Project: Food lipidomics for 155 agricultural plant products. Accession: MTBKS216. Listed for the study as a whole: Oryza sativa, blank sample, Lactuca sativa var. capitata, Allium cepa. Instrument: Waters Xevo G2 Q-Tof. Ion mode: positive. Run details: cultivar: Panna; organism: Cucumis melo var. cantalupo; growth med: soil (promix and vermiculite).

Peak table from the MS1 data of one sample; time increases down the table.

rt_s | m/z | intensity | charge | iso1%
542 | 964.798 | 4.9e2 | - | -
542 | 188.962 | 7.6e2 | - | -
542 | 818.784 | 7.5e2 | - | -
542 | 689.495 | 6.0e2 | - | -
542 | 778.540 | 4.5e2 | - | -
542 | 1357.251 | 4.0e2 | - | -
543 | 831.768 | 1.8e3 | - | -
543 | 930.829 | 5.8e2 | - | -
543 | 1000.957 | 4.8e2 | - | -
543 | 907.509 | 4.7e2 | - | -
543 | 219.173 | 4.2e2 | - | -
543 | 907.822 | 4.2e2 | - | -
543 | 881.611 | 8.3e2 | 1 | 41
543 | 791.754 | 8.0e2 | - | -
543 | 978.838 | 7.2e2 | 1 | 66
543 | 171.148 | 7.0e2 | - | -
543 | 839.776 | 6.5e2 | - | -
543 | 965.803 | 4.0e2 | - | -
543 | 929.834 | 4.0e2 | - | -
543 | 327.309 | 3.9e2 | - | -
543 | 271.244 | 3.8e2 | - | -
543 | 784.560 | 3.7e2 | - | -
543 | 726.693 | 3.5e2 | - | -
543 | 537.442 | 1.1e3 | - | -
543 | 953.805 | 5.2e2 | - | -
543 | 424.410 | 5.0e2 | - | -
543 | 758.567 | 4.7e2 | - | -
543 | 1347.276 | 4.7e2 | 1 | 116
543 | 190.961 | 9.3e2 | - | -
543 | 943.845 | 6.8e2 | - | -
543 | 392.282 | 5.8e2 | - | -
543 | 733.636 | 3.3e2 | - | -
544 | 790.744 | 1.5e3 | 1 | 67
544 | 928.829 | 8.0e2 | - | -
544 | 760.694 | 3.6e2 | - | -
544 | 833.775 | 6.5e2 | - | -
544 | 879.619 | 5.4e2 | 1 | 83
544 | 878.796 | 4.7e2 | - | -
544 | 714.495 | 7.3e2 | - | -
544 | 682.647 | 5.0e2 | 1 | 68
